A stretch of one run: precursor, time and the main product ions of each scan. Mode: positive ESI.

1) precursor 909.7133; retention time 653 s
{909.7073, 100}  {907.6920, 82}  {615.4979, 17}  {856.7647, 17}  {576.4997, 14}  {575.5046, 12}  {906.6723, 11}  {905.6483, 9}  {855.7361, 8}  {603.5206, 8}  {629.4803, 8}  {294.2236, 8}  {333.0507, 8}  {300.0652, 7}

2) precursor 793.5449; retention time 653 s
{791.5803, 100}  {790.5732, 74}  {793.5479, 73}  {219.1767, 33}  {604.5310, 21}  {623.5026, 19}  {789.5922, 17}  {569.4327, 15}  {755.3574, 14}  {537.3931, 13}  {211.0654, 13}  {254.1471, 13}  {509.3889, 13}  {460.2989, 12}

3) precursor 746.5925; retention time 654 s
{709.3831, 100}  {746.5976, 41}  {605.5541, 16}  {743.5223, 12}  {744.5870, 12}  {744.7176, 11}  {195.0014, 9}  {691.4816, 9}  {710.3712, 9}  {433.3080, 7}  {573.5051, 7}  {404.2025, 7}  {497.3710, 7}  {485.3732, 6}

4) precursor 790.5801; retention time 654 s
{790.5801, 100}  {787.5973, 45}  {788.6055, 32}  {786.5798, 16}  {376.1812, 15}  {603.5366, 13}  {679.5549, 11}  {311.2599, 10}  {531.3768, 10}  {220.1715, 9}  {460.3025, 9}  {509.3878, 9}  {211.1025, 8}  {619.4519, 8}

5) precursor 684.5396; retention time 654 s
{239.0529, 100}  {221.0437, 37}  {257.0671, 24}  {240.0577, 22}  {193.0489, 18}  {684.5471, 10}  {682.5682, 10}  {341.0193, 10}  {495.2671, 10}  {385.3013, 9}  {177.0588, 9}  {552.3382, 9}  {599.9429, 9}  {681.4857, 9}

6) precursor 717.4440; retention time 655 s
{717.4456, 100}  {608.4169, 77}  {496.2905, 34}  {452.3076, 24}  {609.4189, 19}  {461.2113, 18}  {603.5317, 17}  {437.2007, 17}  {548.3857, 14}  {590.4120, 13}  {392.2880, 12}  {621.4977, 12}  {713.5931, 11}  {384.1829, 11}

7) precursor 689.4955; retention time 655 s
{689.4971, 100}  {577.3718, 21}  {575.5029, 15}  {578.3710, 7}  {263.2326, 6}  {576.5056, 5}  {239.0530, 4}  {241.0701, 3}  {687.5764, 3}  {686.4269, 3}  {633.4327, 3}  {466.2548, 3}  {687.5350, 3}  {465.2571, 2}

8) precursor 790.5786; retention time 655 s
{790.5786, 100}  {786.5789, 34}  {787.5919, 29}  {788.5981, 21}  {376.1736, 20}  {506.3243, 9}  {731.5476, 8}  {509.3865, 7}  {219.1750, 7}  {394.1862, 6}  {460.3029, 6}  {674.4462, 6}  {678.4648, 6}  {417.2717, 6}

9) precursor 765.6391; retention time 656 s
{762.6172, 100}  {761.6115, 99}  {499.3845, 41}  {763.6172, 36}  {498.3779, 27}  {491.3668, 21}  {500.3874, 18}  {236.1498, 16}  {734.5930, 15}  {278.1389, 15}  {575.5018, 14}  {424.2707, 14}  {492.3756, 11}  {467.3809, 10}

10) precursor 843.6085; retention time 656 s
{843.6032, 100}  {782.6001, 24}  {695.5192, 23}  {841.5503, 21}  {783.5788, 21}  {784.6035, 18}  {691.5156, 15}  {787.5821, 12}  {557.2708, 11}  {762.6115, 9}  {786.5864, 9}  {840.6826, 9}  {696.5318, 9}  {429.2683, 9}

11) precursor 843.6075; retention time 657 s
{843.6029, 100}  {783.5884, 27}  {841.5565, 14}  {775.5978, 10}  {784.5929, 10}  {841.6677, 8}  {691.5106, 8}  {557.2682, 7}  {695.5159, 7}  {692.5210, 7}  {761.5999, 7}  {809.5998, 6}  {841.7147, 6}  {215.1358, 6}

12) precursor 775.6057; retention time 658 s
{775.6036, 100}  {773.5660, 29}  {772.5700, 29}  {391.2843, 16}  {335.2188, 15}  {519.3841, 8}  {551.5045, 8}  {195.0032, 6}  {322.2132, 6}  {316.1165, 5}  {520.3676, 5}  {225.1074, 5}  {771.6078, 5}  {498.4008, 4}

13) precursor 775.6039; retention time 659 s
{775.6063, 100}  {772.5732, 29}  {773.5720, 17}  {335.2201, 12}  {391.2803, 10}  {225.1093, 8}  {519.3624, 8}  {740.4482, 6}  {336.2246, 6}  {771.6136, 5}  {687.5185, 5}  {739.4384, 5}  {498.3813, 5}  {520.3683, 4}

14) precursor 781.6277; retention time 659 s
{695.5215, 100}  {336.1441, 79}  {290.1374, 63}  {184.0743, 49}  {246.1497, 35}  {318.1317, 27}  {316.1177, 27}  {696.5245, 27}  {334.1255, 26}  {292.1510, 23}  {337.1490, 20}  {308.1452, 16}  {274.1407, 15}  {244.1334, 15}

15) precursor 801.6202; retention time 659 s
{801.6208, 100}  {519.3667, 11}  {799.6024, 10}  {619.4860, 10}  {797.6127, 10}  {620.4843, 9}  {225.1114, 8}  {545.3781, 8}  {743.4527, 8}  {241.0661, 7}  {798.6346, 7}  {543.3657, 7}  {546.3886, 7}  {577.5148, 6}

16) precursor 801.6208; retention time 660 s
{801.6199, 100}  {797.6182, 13}  {545.3905, 9}  {743.4537, 8}  {619.4694, 8}  {799.6011, 7}  {225.1163, 6}  {519.3945, 4}  {427.2330, 4}  {598.5011, 4}  {578.5366, 4}  {798.6559, 4}  {466.5561, 4}  {521.3829, 4}

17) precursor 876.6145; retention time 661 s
{876.6158, 100}  {873.6273, 29}  {816.5833, 29}  {817.5814, 21}  {576.5056, 18}  {316.1567, 17}  {257.1956, 12}  {821.6545, 10}  {380.1595, 10}  {874.6304, 9}  {303.9846, 9}  {196.9738, 8}  {549.5006, 8}  {874.6722, 7}

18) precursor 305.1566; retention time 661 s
{305.1579, 100}  {303.1116, 13}  {303.1439, 13}  {217.8923, 10}  {256.8947, 10}  {212.8845, 8}  {183.8679, 8}

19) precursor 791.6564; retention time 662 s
{493.3882, 100}  {787.5946, 89}  {491.3741, 67}  {789.5521, 58}  {601.5176, 57}  {789.6063, 42}  {602.5263, 34}  {497.3820, 32}  {788.5878, 30}  {788.6200, 27}  {494.3978, 22}  {675.4634, 22}  {492.3755, 22}  {265.2511, 20}

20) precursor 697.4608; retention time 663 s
{575.5012, 100}  {639.4934, 61}  {597.4866, 54}  {598.4843, 45}  {576.5073, 38}  {640.5057, 36}  {519.3594, 24}  {599.5103, 24}  {693.5247, 21}  {577.5211, 18}  {472.3621, 17}  {694.6216, 16}  {694.5313, 14}  {323.1895, 13}

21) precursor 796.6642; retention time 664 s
{523.3961, 100}  {497.3819, 79}  {577.5184, 74}  {578.5190, 44}  {498.3916, 30}  {513.3571, 20}  {524.3981, 18}  {515.3643, 18}  {265.2528, 16}  {792.5492, 16}  {499.3882, 16}  {623.5062, 15}  {525.4016, 13}  {239.2403, 13}

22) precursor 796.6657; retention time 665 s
{497.3863, 100}  {577.5190, 94}  {523.4004, 73}  {524.4037, 42}  {498.3847, 28}  {578.5178, 27}  {515.3674, 23}  {792.5928, 17}  {339.2904, 16}  {491.3743, 15}  {639.5024, 13}  {225.1134, 12}  {525.4122, 12}  {794.6160, 11}

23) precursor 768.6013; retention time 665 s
{424.2675, 100}  {480.3307, 72}  {639.5003, 49}  {350.1964, 49}  {368.2106, 41}  {640.4979, 39}  {734.5924, 36}  {481.3349, 33}  {396.2730, 31}  {526.4017, 29}  {425.2690, 27}  {474.3867, 26}  {764.6205, 25}  {210.0774, 23}

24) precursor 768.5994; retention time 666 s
{424.2713, 100}  {480.3293, 58}  {734.5987, 57}  {639.4924, 49}  {350.1938, 48}  {238.0691, 45}  {368.2049, 44}  {640.5095, 41}  {475.3903, 32}  {396.2720, 31}  {764.6286, 30}  {555.4092, 29}  {577.5129, 28}  {465.3525, 28}

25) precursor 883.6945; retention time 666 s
{883.6967, 100}  {881.6808, 14}  {591.4825, 11}  {589.4830, 9}  {335.2237, 9}  {599.5152, 8}  {756.5919, 7}  {196.8656, 7}  {880.7334, 7}  {602.2802, 6}  {319.2246, 6}  {778.6212, 6}  {394.2307, 6}  {259.2040, 6}

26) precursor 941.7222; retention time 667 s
{941.7195, 100}  {939.7520, 56}  {938.7288, 27}  {883.6896, 24}  {937.7219, 13}  {825.6608, 13}  {419.2173, 12}  {790.5727, 10}  {782.5839, 10}  {579.5503, 9}  {277.2094, 9}  {939.6357, 8}  {603.5395, 8}  {939.9064, 8}

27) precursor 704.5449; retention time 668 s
{322.1671, 100}  {304.1535, 75}  {434.2914, 65}  {286.1456, 54}  {350.1587, 53}  {462.2833, 50}  {704.5451, 42}  {276.1601, 31}  {639.5013, 29}  {190.1231, 28}  {263.1271, 26}  {245.1176, 25}  {323.1653, 24}  {474.3829, 22}

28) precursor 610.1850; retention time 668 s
{355.0695, 100}  {285.0099, 51}  {299.0630, 39}  {239.0952, 32}  {356.0733, 26}  {357.0661, 23}  {266.9965, 20}  {281.0529, 17}  {418.9971, 17}  {400.9844, 16}  {286.0132, 14}  {221.0867, 12}  {282.0512, 11}  {300.0641, 11}

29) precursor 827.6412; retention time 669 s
{827.6361, 100}  {546.3774, 17}  {639.4994, 16}  {545.3732, 13}  {225.1133, 13}  {271.2492, 12}  {824.6442, 11}  {763.6274, 11}  {758.5715, 10}  {759.5801, 10}  {243.0978, 9}  {825.8082, 9}  {368.2009, 9}  {825.6215, 8}

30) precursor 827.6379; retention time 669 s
{827.6361, 100}  {825.6412, 14}  {546.3858, 8}  {225.1138, 8}  {639.4863, 6}  {524.4079, 6}  {301.2465, 6}  {286.1519, 6}  {824.6484, 6}  {579.5720, 6}  {545.3835, 5}  {542.4077, 5}  {814.8459, 5}  {313.2726, 5}

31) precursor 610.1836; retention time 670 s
{355.0700, 100}  {299.0608, 46}  {285.0099, 42}  {239.0946, 40}  {356.0698, 30}  {418.9956, 22}  {357.0682, 20}  {266.9977, 20}  {400.9841, 16}  {221.0838, 14}  {281.0513, 12}  {300.0619, 12}  {286.0099, 12}  {415.0382, 11}

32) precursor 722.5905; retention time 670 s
{722.5961, 100}  {458.3539, 25}  {720.5901, 24}  {603.5250, 24}  {604.5370, 20}  {460.3656, 18}  {309.2955, 18}  {259.2437, 17}  {719.4499, 17}  {461.3700, 16}  {623.5131, 15}  {347.2824, 15}  {603.5728, 14}  {453.2211, 14}

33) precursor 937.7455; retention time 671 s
{937.7424, 100}  {935.7280, 41}  {934.7193, 15}  {639.4945, 14}  {933.7348, 12}  {575.4156, 7}  {618.5150, 6}  {641.5089, 6}  {685.0107, 6}  {616.5033, 5}  {318.2110, 5}  {877.7227, 5}  {733.5352, 4}  {688.5306, 4}

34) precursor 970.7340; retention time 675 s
{970.7342, 100}  {967.7503, 76}  {968.7610, 69}  {911.7340, 45}  {912.7490, 23}  {967.6873, 18}  {913.6812, 16}  {801.6298, 15}  {913.7615, 14}  {318.1109, 13}  {407.2544, 13}  {914.7128, 13}  {855.6755, 13}  {560.3256, 12}

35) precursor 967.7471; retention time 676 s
{965.7420, 100}  {390.1513, 60}  {911.7438, 48}  {964.7409, 48}  {909.7164, 42}  {963.6871, 40}  {365.1983, 27}  {802.6440, 26}  {339.1674, 25}  {408.1637, 25}  {464.2181, 24}  {732.5708, 24}  {912.7393, 24}  {189.1205, 23}

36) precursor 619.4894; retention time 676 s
{619.4814, 100}  {617.4689, 24}  {264.1585, 14}  {491.4367, 12}  {364.3606, 12}  {616.5812, 12}  {617.5823, 10}  {589.3410, 10}  {594.9044, 9}  {602.6448, 9}  {507.3676, 9}  {338.3557, 8}  {252.9697, 8}  {617.3455, 8}

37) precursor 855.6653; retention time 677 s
{855.6725, 100}  {801.6274, 32}  {853.6164, 29}  {853.6776, 21}  {812.9530, 10}  {293.1732, 9}  {841.6855, 9}  {599.5038, 9}  {278.0896, 9}  {852.6398, 8}  {600.4620, 8}  {802.6190, 8}  {361.0273, 8}  {252.8765, 8}

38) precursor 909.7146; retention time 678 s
{909.7134, 100}  {907.6996, 8}  {615.4901, 7}  {906.6323, 6}  {592.4919, 5}  {906.6798, 5}  {905.6785, 3}  {353.2771, 3}  {616.4957, 3}  {655.4920, 3}  {654.4791, 3}  {855.6580, 3}  {906.7797, 3}  {653.4884, 3}

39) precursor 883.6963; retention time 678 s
{883.7034, 100}  {881.6871, 19}  {827.6390, 16}  {627.4645, 9}  {333.2056, 7}  {646.8155, 7}  {881.6364, 6}  {881.7704, 6}  {248.1228, 6}  {782.5804, 6}  {203.1774, 6}  {601.4312, 6}  {816.6060, 6}  {730.5657, 6}

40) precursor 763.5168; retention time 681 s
{760.6070, 100}  {761.6118, 80}  {498.3785, 59}  {499.3827, 23}  {481.3683, 11}  {236.1487, 10}  {480.3630, 10}  {664.3130, 7}  {759.6095, 6}

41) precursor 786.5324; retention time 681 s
{607.3891, 100}  {551.3292, 96}  {608.3931, 50}  {552.3344, 40}  {495.2691, 37}  {663.4545, 33}  {664.4525, 25}  {184.0721, 25}  {496.2656, 24}  {696.5234, 15}  {695.5147, 14}  {553.3375, 10}  {609.3954, 8}  {195.0020, 8}

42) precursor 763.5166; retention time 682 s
{760.6057, 100}  {761.6111, 85}  {498.3775, 66}  {499.3771, 18}  {236.1479, 14}  {480.3675, 9}  {664.3146, 8}  {500.3883, 5}

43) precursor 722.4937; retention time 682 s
{551.3285, 100}  {685.4359, 76}  {607.3902, 71}  {495.2651, 56}  {552.3295, 32}  {608.3945, 29}  {496.2687, 18}  {663.4532, 18}  {664.4601, 9}  {439.2029, 8}  {553.3342, 8}  {686.4354, 6}  {609.3969, 5}  {497.2706, 4}

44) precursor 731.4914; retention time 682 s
{687.4418, 100}  {686.4391, 75}  {472.3658, 32}  {607.3927, 21}  {473.3606, 19}  {498.3812, 19}  {551.3310, 18}  {454.3512, 16}  {474.3794, 15}  {643.4835, 15}  {688.4478, 14}  {496.3676, 13}  {663.4513, 13}  {685.4387, 12}

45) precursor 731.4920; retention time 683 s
{687.4397, 100}  {472.3658, 52}  {686.4333, 50}  {498.3770, 40}  {474.3790, 35}  {551.3256, 25}  {643.4990, 22}  {607.3949, 16}  {480.3630, 15}  {644.4961, 15}  {495.2657, 14}  {621.4794, 14}  {454.3565, 13}  {496.3615, 12}

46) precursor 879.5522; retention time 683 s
{217.1044, 100}  {218.1077, 14}

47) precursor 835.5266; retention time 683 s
{355.0693, 100}  {299.0575, 42}  {239.0909, 40}  {551.3274, 35}  {173.0790, 34}  {223.0594, 31}  {356.0667, 25}  {357.0682, 23}  {359.0251, 20}  {281.0518, 15}  {429.0897, 15}  {372.1125, 13}  {221.0864, 13}  {371.1142, 12}

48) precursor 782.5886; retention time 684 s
{695.5206, 100}  {782.5902, 54}  {696.5231, 39}  {184.0727, 27}  {607.3943, 17}  {551.3290, 16}  {697.5325, 15}  {708.5416, 14}  {608.3976, 13}  {495.2693, 11}  {739.4271, 8}  {663.4565, 7}  {780.6370, 7}  {481.3882, 7}

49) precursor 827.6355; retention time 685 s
{827.6349, 100}  {545.3801, 20}  {225.1118, 7}  {625.5162, 4}  {825.6119, 3}  {546.3893, 3}  {604.5371, 3}  {524.3988, 2}  {477.3166, 2}  {523.4016, 2}  {603.5352, 2}  {355.0708, 2}  {759.5864, 2}  {758.5842, 2}

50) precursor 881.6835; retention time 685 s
{881.6826, 100}  {333.2026, 10}  {217.1039, 10}  {827.6434, 4}  {218.1015, 4}  {650.4759, 4}  {629.4703, 4}  {587.4676, 3}  {627.4747, 3}  {603.4528, 3}  {705.5330, 3}  {877.6546, 3}  {575.3985, 2}  {305.1492, 2}

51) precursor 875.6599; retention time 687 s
{875.6642, 100}  {771.6096, 37}  {293.2133, 29}  {873.6477, 22}  {605.4808, 18}  {549.4963, 15}  {872.6846, 14}  {603.4712, 14}  {772.6156, 11}  {217.1050, 10}  {747.5508, 10}  {294.2119, 9}  {759.5977, 8}  {873.5846, 8}

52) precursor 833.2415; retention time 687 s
{355.0684, 100}  {299.0626, 46}  {356.0696, 33}  {239.0957, 27}  {359.0274, 25}  {415.0368, 22}  {357.0666, 18}  {240.0953, 16}  {416.0369, 16}  {829.6408, 15}  {281.0514, 13}  {225.0434, 12}  {429.0901, 10}  {221.0834, 10}

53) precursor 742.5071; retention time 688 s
{738.6100, 100}  {742.5101, 93}  {739.6175, 39}  {475.3857, 30}  {476.3835, 19}  {685.4313, 17}  {474.3785, 15}  {499.3794, 12}  {599.5009, 9}  {436.3720, 8}  {740.0876, 7}  {477.3886, 7}  {458.3748, 7}  {439.3587, 6}

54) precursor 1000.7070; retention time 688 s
{1000.7057, 100}  {998.6828, 25}  {881.6942, 14}  {434.1871, 13}  {928.7185, 10}  {388.1770, 10}  {883.6976, 9}  {941.6888, 9}  {392.1716, 8}  {882.6797, 8}  {357.0716, 7}  {337.1187, 7}  {451.2072, 7}  {355.0729, 7}

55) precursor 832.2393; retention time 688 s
{355.0696, 100}  {299.0612, 48}  {356.0714, 38}  {239.0942, 35}  {828.6427, 28}  {415.0377, 27}  {359.0297, 26}  {357.0687, 20}  {281.0510, 18}  {829.6412, 17}  {225.0420, 15}  {240.0952, 13}  {285.0096, 13}  {429.0896, 12}

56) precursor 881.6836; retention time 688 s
{881.6819, 100}  {827.6325, 9}  {217.1037, 5}  {627.4621, 4}  {333.2061, 4}  {628.4632, 3}  {625.4407, 3}  {605.4820, 2}  {577.5200, 2}  {268.0674, 2}  {571.4637, 2}  {821.6274, 2}  {686.4809, 2}  {334.2146, 2}

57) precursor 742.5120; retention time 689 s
{742.5091, 100}  {738.6096, 41}  {739.6194, 38}  {476.3793, 18}  {740.6202, 9}  {475.3788, 6}  {484.3643, 6}  {456.3667, 6}  {599.5211, 6}  {615.3770, 6}  {501.3808, 5}  {237.1456, 5}  {499.3837, 5}  {740.6918, 5}

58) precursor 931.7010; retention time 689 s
{927.7250, 100}  {928.7228, 93}  {929.7075, 87}  {929.7534, 83}  {617.5079, 70}  {618.5137, 51}  {631.4803, 49}  {844.6138, 47}  {843.6144, 41}  {615.5049, 36}  {645.4224, 36}  {632.4861, 29}  {639.4977, 29}  {301.0662, 29}

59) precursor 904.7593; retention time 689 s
{591.4996, 100}  {615.5033, 68}  {631.4882, 61}  {592.4979, 52}  {902.7102, 50}  {901.7191, 49}  {353.2675, 48}  {225.0465, 47}  {575.4966, 46}  {221.0814, 45}  {616.5090, 44}  {341.0202, 42}  {299.0617, 41}  {355.0660, 41}

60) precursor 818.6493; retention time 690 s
{818.6484, 100}  {759.6039, 25}  {706.5183, 22}  {760.6089, 18}  {523.4117, 16}  {816.6232, 16}  {671.5319, 15}  {816.5723, 14}  {758.6062, 13}  {815.6496, 12}  {603.5421, 11}  {662.5396, 11}  {439.3015, 9}  {491.0496, 9}

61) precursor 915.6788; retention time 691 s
{912.7280, 100}  {911.7382, 79}  {913.7332, 69}  {915.6741, 63}  {855.6713, 17}  {912.6606, 17}  {504.2605, 13}  {577.5295, 11}  {628.4518, 7}  {311.1158, 7}  {856.6592, 7}  {505.2617, 7}  {615.4846, 7}  {605.5309, 6}

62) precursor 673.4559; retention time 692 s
{615.4984, 100}  {616.4979, 48}  {671.4600, 20}  {671.5944, 18}  {670.4419, 16}  {526.2955, 14}  {255.1224, 13}  {576.5073, 12}  {575.5110, 12}  {529.3989, 11}  {606.5317, 11}  {571.5125, 11}  {604.5440, 11}  {605.5435, 11}

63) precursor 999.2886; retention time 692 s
{355.0691, 100}  {429.0906, 43}  {356.0677, 42}  {359.0262, 37}  {299.0640, 27}  {371.1027, 25}  {430.0945, 24}  {360.0248, 19}  {281.0528, 16}  {341.0205, 16}  {372.1049, 16}  {239.0944, 15}  {445.1186, 14}  {431.0835, 14}

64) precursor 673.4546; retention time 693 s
{615.4984, 100}  {615.5741, 28}  {616.4956, 26}  {227.2110, 22}  {615.2327, 15}  {175.1513, 14}  {203.1274, 13}  {671.6325, 11}  {497.3763, 11}  {671.6010, 11}  {520.3629, 11}  {671.4567, 11}  {618.4368, 10}  {606.8681, 8}

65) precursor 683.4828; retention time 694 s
{615.4957, 100}  {616.4960, 27}  {551.3286, 21}  {607.3925, 18}  {496.2740, 15}  {495.2768, 9}  {663.4416, 8}  {282.2730, 8}  {608.3939, 8}  {552.3685, 7}  {431.2716, 7}  {663.4713, 7}  {552.3289, 6}  {681.5711, 6}

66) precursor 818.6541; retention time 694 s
{818.6525, 100}  {706.5251, 25}  {707.5334, 20}  {758.5916, 19}  {759.5936, 14}  {295.0812, 11}  {671.5049, 10}  {815.5908, 9}  {663.5308, 7}  {662.5470, 7}  {438.2841, 6}  {816.6639, 6}  {231.0605, 6}  {661.5264, 6}

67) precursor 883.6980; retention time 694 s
{883.6958, 100}  {881.6857, 74}  {333.2050, 17}  {627.4657, 6}  {649.4891, 4}  {847.5815, 4}  {603.4547, 4}  {737.6192, 4}  {231.0002, 4}  {826.6411, 4}  {841.6815, 4}  {629.4655, 4}  {880.6074, 4}  {881.6068, 4}

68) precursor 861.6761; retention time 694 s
{861.6830, 100}  {859.6729, 17}  {857.6764, 9}  {719.5252, 8}  {858.6741, 7}  {460.9449, 6}  {576.3900, 5}  {578.4171, 5}  {603.4724, 5}  {534.9825, 5}  {744.4662, 4}  {554.0097, 4}  {575.4013, 4}  {736.5461, 4}

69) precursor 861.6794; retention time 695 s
{861.6791, 100}  {859.6525, 9}  {859.6910, 9}  {858.6472, 8}  {283.1515, 7}  {857.6510, 7}  {858.5052, 6}  {551.4990, 5}  {533.4247, 4}  {801.6322, 4}  {240.1039, 4}  {389.2025, 4}  {524.3997, 4}  {564.4411, 4}

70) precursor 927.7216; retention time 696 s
{927.7201, 100}  {925.7110, 54}  {617.5073, 46}  {923.6877, 26}  {615.5004, 26}  {924.7297, 25}  {924.0402, 22}  {279.2340, 18}  {601.5184, 12}  {672.5297, 11}  {495.4264, 11}  {323.2476, 10}  {313.0872, 10}  {254.0955, 10}

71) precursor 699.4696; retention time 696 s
{641.5109, 100}  {642.5217, 29}  {577.5204, 17}  {599.4946, 14}  {697.6450, 12}  {355.0619, 12}  {697.5514, 11}  {371.1235, 11}  {651.5839, 10}  {696.6390, 10}  {407.2947, 10}  {251.1627, 10}  {554.3578, 10}  {531.2984, 9}

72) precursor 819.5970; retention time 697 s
{819.5983, 100}  {817.5835, 16}  {759.6055, 7}  {662.5352, 7}  {705.4466, 5}  {707.4537, 5}  {709.4650, 4}  {695.5290, 4}  {602.5200, 4}  {758.5949, 4}  {660.5130, 4}  {436.2763, 4}  {758.5598, 4}  {706.5205, 4}

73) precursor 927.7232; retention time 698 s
{927.7295, 100}  {925.7135, 74}  {617.5050, 30}  {631.5021, 23}  {924.7329, 20}  {758.5864, 19}  {362.1582, 17}  {356.0814, 17}  {867.6682, 16}  {355.0704, 15}  {613.4754, 15}  {243.0082, 14}  {288.1605, 14}  {748.4860, 13}

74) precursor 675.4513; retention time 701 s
{615.4950, 100}  {393.3128, 94}  {173.0948, 56}  {616.5020, 46}  {394.3165, 46}  {672.5623, 20}  {280.2962, 18}  {225.1260, 18}  {287.2438, 18}  {323.2889, 17}  {241.1540, 17}  {186.0958, 16}  {310.9884, 16}  {214.1451, 16}

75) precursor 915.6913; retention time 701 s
{911.7259, 100}  {912.7299, 66}  {311.1156, 53}  {913.7189, 33}  {912.6578, 29}  {915.6817, 24}  {857.6156, 16}  {913.8313, 14}  {293.1761, 13}  {309.0950, 13}  {294.1012, 13}  {336.2238, 11}  {307.1138, 9}  {312.1211, 9}

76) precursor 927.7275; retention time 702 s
{927.7261, 100}  {925.7116, 53}  {925.7840, 21}  {924.7137, 21}  {362.1636, 20}  {277.2210, 15}  {909.7352, 14}  {615.4996, 14}  {617.5240, 13}  {631.4937, 13}  {923.7157, 13}  {534.4266, 13}  {908.7117, 13}  {577.5148, 12}

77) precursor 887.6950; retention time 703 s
{887.6954, 100}  {885.7136, 38}  {884.7064, 37}  {591.2557, 35}  {883.7161, 17}  {592.2794, 15}  {533.4160, 13}  {885.8809, 13}  {609.2662, 13}  {631.4889, 11}  {758.6124, 11}  {867.5114, 10}  {332.1957, 10}  {656.7477, 10}

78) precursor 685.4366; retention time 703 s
{685.4373, 100}  {637.6749, 23}  {615.5124, 18}  {683.6321, 16}  {459.2994, 16}  {522.5190, 15}  {653.6246, 15}  {227.0424, 15}  {616.4913, 14}  {316.2772, 13}  {613.9127, 13}  {269.1399, 13}  {366.3622, 13}  {680.4585, 12}

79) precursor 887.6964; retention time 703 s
{887.6885, 100}  {884.7008, 56}  {591.2610, 45}  {885.6875, 30}  {609.2766, 25}  {883.7162, 22}  {592.2745, 20}  {610.2607, 14}  {608.2687, 13}  {869.5552, 12}  {591.5063, 12}  {279.2339, 10}  {319.2263, 10}  {799.6180, 9}

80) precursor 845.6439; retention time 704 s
{845.6379, 100}  {844.0892, 43}  {843.6090, 35}  {808.0068, 22}  {705.4924, 15}  {785.6429, 14}  {561.3797, 13}  {565.3331, 12}  {223.1365, 12}  {809.7022, 11}  {250.1192, 11}  {786.6800, 11}  {843.7403, 11}  {784.6318, 10}

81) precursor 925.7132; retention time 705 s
{922.0122, 100}  {923.0125, 48}  {925.7052, 26}  {362.1625, 20}  {924.0129, 8}  {923.7010, 8}  {380.1744, 6}  {922.7131, 5}  {816.5618, 4}  {923.6456, 4}  {922.7686, 4}  {322.0407, 4}  {617.5019, 4}  {922.1091, 4}

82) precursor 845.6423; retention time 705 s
{845.6436, 100}  {844.0898, 60}  {785.6187, 46}  {843.6056, 38}  {705.5029, 20}  {591.5245, 17}  {210.9284, 15}  {401.2226, 15}  {267.1265, 14}  {577.5408, 14}  {337.1071, 13}  {401.3828, 13}  {562.3766, 13}  {843.0509, 13}

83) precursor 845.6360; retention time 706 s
{845.6259, 100}  {786.6303, 37}  {843.6565, 25}  {785.6307, 24}  {706.5242, 23}  {783.6074, 21}  {844.0825, 20}  {842.6443, 20}  {784.6149, 16}  {780.5468, 14}  {522.3265, 14}  {816.0470, 13}  {732.5726, 12}  {319.2159, 12}

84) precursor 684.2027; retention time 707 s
{359.0285, 100}  {355.0702, 57}  {341.0170, 52}  {239.0941, 40}  {429.0885, 37}  {360.0292, 33}  {299.0602, 26}  {285.0104, 25}  {361.0266, 23}  {225.0413, 22}  {356.0707, 19}  {281.0508, 15}  {400.9854, 14}  {342.0195, 12}

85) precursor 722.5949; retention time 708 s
{722.5966, 100}  {720.5668, 39}  {460.3617, 33}  {621.4892, 29}  {233.1781, 23}  {459.3480, 21}  {500.3847, 19}  {359.1988, 19}  {600.5206, 18}  {603.5510, 18}  {685.4332, 18}  {691.5082, 18}  {719.4724, 18}  {720.8181, 18}

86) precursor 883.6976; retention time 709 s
{881.6846, 100}  {883.6900, 71}  {880.6630, 16}  {879.6834, 11}  {625.4504, 8}  {277.2116, 8}  {645.5142, 8}  {846.5800, 7}  {239.0908, 7}  {290.1638, 6}  {626.0549, 6}  {292.1671, 6}  {468.3884, 6}  {547.3956, 6}

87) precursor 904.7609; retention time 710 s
{902.7432, 100}  {603.4528, 85}  {631.4970, 83}  {605.4591, 79}  {653.4750, 74}  {293.2111, 72}  {575.4960, 70}  {591.4973, 70}  {577.5116, 59}  {615.5076, 51}  {901.7105, 49}  {627.4545, 49}  {515.2443, 48}  {313.2696, 44}

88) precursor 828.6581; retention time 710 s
{267.0886, 100}  {285.0980, 86}  {671.5225, 29}  {268.0917, 26}  {307.0851, 20}  {758.6068, 19}  {672.5162, 18}  {283.0927, 16}  {774.6131, 12}  {254.1492, 11}  {365.0753, 10}  {575.5195, 10}  {196.1045, 10}  {816.5195, 10}

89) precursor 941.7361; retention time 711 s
{937.7410, 100}  {938.7545, 87}  {939.7488, 60}  {941.7360, 54}  {882.6919, 18}  {881.6752, 18}  {883.7137, 15}  {939.8806, 15}  {939.5892, 11}  {823.6084, 11}  {640.5007, 10}  {570.3975, 10}  {217.1605, 9}  {884.7115, 9}

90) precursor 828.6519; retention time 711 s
{267.0847, 100}  {285.0982, 80}  {758.5878, 29}  {759.5889, 22}  {826.6064, 22}  {672.5273, 21}  {245.1649, 20}  {279.1210, 20}  {671.5320, 20}  {239.0929, 19}  {432.2478, 17}  {762.5933, 17}  {309.2670, 16}  {683.5496, 16}

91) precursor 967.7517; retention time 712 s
{907.7065, 100}  {909.7089, 71}  {908.7014, 60}  {965.7421, 50}  {911.7269, 42}  {910.7041, 35}  {964.7816, 31}  {883.6911, 25}  {813.6115, 24}  {964.0075, 23}  {604.4779, 21}  {429.2812, 21}  {666.1284, 20}  {964.7155, 20}

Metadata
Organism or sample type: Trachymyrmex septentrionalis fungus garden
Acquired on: maXis
This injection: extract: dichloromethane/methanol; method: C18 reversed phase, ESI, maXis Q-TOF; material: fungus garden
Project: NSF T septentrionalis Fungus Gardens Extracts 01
